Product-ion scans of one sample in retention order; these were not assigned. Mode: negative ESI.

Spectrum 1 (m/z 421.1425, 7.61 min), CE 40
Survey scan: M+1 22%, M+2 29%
77.0969 82
104.8806 85
138.9851 86
318.0037 100

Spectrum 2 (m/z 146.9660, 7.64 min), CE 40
60.1277 3
61.9883 100
68.8157 3
69.9529 3
77.7286 3
107.1622 3
119.4531 3
129.3776 3

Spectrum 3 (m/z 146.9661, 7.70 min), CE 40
59.0541 2
61.9883 100
81.9773 2
85.0483 2

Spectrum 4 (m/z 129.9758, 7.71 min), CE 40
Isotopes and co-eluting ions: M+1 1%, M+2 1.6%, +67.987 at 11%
61.9883 100
62.0730 5
69.9333 6
115.9208 9

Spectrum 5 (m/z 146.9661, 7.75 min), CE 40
55.2107 2
60.0784 2
61.9883 100
96.6189 2
111.4478 2
134.6436 2
135.0883 2
139.4866 2

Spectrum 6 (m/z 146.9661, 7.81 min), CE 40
50.0249 1
50.3537 2
56.7048 1
60.2968 2
61.9882 100
62.7235 1
62.9795 2
63.7873 2
77.8401 1
106.4105 2
117.2886 2
137.7118 2

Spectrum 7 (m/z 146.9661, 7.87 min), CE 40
51.5605 1
51.6077 1
53.6275 1
54.8382 2
58.6364 1
61.8737 1
61.9883 100
68.8022 1
75.6415 2
90.2813 1
111.9693 1
145.2814 1

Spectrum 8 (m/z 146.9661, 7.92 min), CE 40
50.9023 1
61.9883 100
88.1220 1
119.8640 1
128.0773 1

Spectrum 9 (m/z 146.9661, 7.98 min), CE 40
61.9883 100
63.0868 2
69.2491 1
113.7390 2
114.6377 1
129.9060 2
141.7276 2

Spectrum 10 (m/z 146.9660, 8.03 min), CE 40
50.2854 2
53.0479 1
55.4383 1
60.4369 2
60.5368 2
61.9883 100
65.5015 1
71.4709 1
79.1563 2
100.3311 2
117.5845 2

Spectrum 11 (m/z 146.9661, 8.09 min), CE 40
61.4047 2
61.9883 100
67.6073 2
88.8156 2
126.0325 2

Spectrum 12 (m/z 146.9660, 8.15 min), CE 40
54.2741 2
55.2532 2
61.9882 100
79.9750 2
84.0030 2
90.4029 2
145.3236 2

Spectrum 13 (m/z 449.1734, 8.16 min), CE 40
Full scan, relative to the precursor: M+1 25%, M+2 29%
78.8832 42
115.8600 52
136.1757 42
158.9092 47
188.8808 48
208.2452 100
302.9911 74
377.2552 49

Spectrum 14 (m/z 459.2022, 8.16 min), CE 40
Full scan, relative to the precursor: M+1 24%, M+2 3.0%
51.8009 79
52.4091 78
72.5263 81
88.2438 92
91.1309 87
93.2948 79
108.7277 84
111.0331 81
115.1089 87
132.4079 88
427.9882 100

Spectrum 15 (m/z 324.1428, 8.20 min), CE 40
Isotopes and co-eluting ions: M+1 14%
51.9822 1
59.0137 6
61.9883 100
89.1065 1
111.1450 1
125.9810 12
127.9900 1
140.9312 1
143.9914 4
239.1649 5
324.1429 12

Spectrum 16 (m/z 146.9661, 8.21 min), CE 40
50.6604 2
56.7365 2
57.7048 2
61.9883 100
84.4285 2
111.0864 2
111.8380 2

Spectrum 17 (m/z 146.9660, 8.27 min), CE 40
58.0370 2
61.9883 100
89.0243 2
108.9148 2
114.0667 2

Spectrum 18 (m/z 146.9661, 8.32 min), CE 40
54.9905 2
61.9883 100
73.0799 2
85.9726 2
94.0906 2

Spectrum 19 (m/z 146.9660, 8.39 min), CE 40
61.9883 100
80.8749 2
89.0243 2
131.1213 2
142.8503 2

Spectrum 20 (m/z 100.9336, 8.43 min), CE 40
62.9987 6
70.9416 6
73.0295 6
100.9336 100

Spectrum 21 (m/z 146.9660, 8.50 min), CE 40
61.9882 100
76.8749 2
78.0177 2
89.0243 3

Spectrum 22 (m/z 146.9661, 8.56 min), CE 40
61.9883 100
89.0246 2
122.9261 2

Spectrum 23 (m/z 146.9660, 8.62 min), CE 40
51.9837 2
55.9328 2
56.0382 2
61.9883 100
64.8870 2
89.0245 3

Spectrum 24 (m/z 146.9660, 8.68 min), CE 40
61.9883 100
80.9780 2
83.9300 2
83.9732 2
125.8319 2

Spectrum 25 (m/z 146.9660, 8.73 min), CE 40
53.5104 3
58.4142 2
58.8538 3
61.9883 100
75.0944 3
80.2644 2
81.9916 3

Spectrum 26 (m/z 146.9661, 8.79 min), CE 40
55.0845 2
61.9883 100
63.9402 2
66.9422 2
78.9633 2

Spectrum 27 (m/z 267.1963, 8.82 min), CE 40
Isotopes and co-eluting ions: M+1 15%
59.0138 100
267.1963 40

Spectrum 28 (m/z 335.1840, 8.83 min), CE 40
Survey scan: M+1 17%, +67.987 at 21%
53.9411 1
59.0137 76
71.0600 2
74.8762 1
82.0120 2
108.9908 4
127.0014 3
198.8936 2
207.8178 2
233.1908 3
267.1961 100
277.1806 10
335.1844 15

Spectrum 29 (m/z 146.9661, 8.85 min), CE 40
57.0347 3
61.9883 100
68.9001 3
121.9237 3

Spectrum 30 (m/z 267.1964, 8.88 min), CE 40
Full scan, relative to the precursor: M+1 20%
59.0138 100
96.9600 20
98.9559 93
113.1153 10
267.1962 78

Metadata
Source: Mus musculus
Instrument: Thermo Q Exactive HF hybrid Orbitrap
This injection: time: 2 days; treatment: cold exposure 4 C; material: brown adipose tissue; method: negative mode, BEH C18; genotype: wild type
Project: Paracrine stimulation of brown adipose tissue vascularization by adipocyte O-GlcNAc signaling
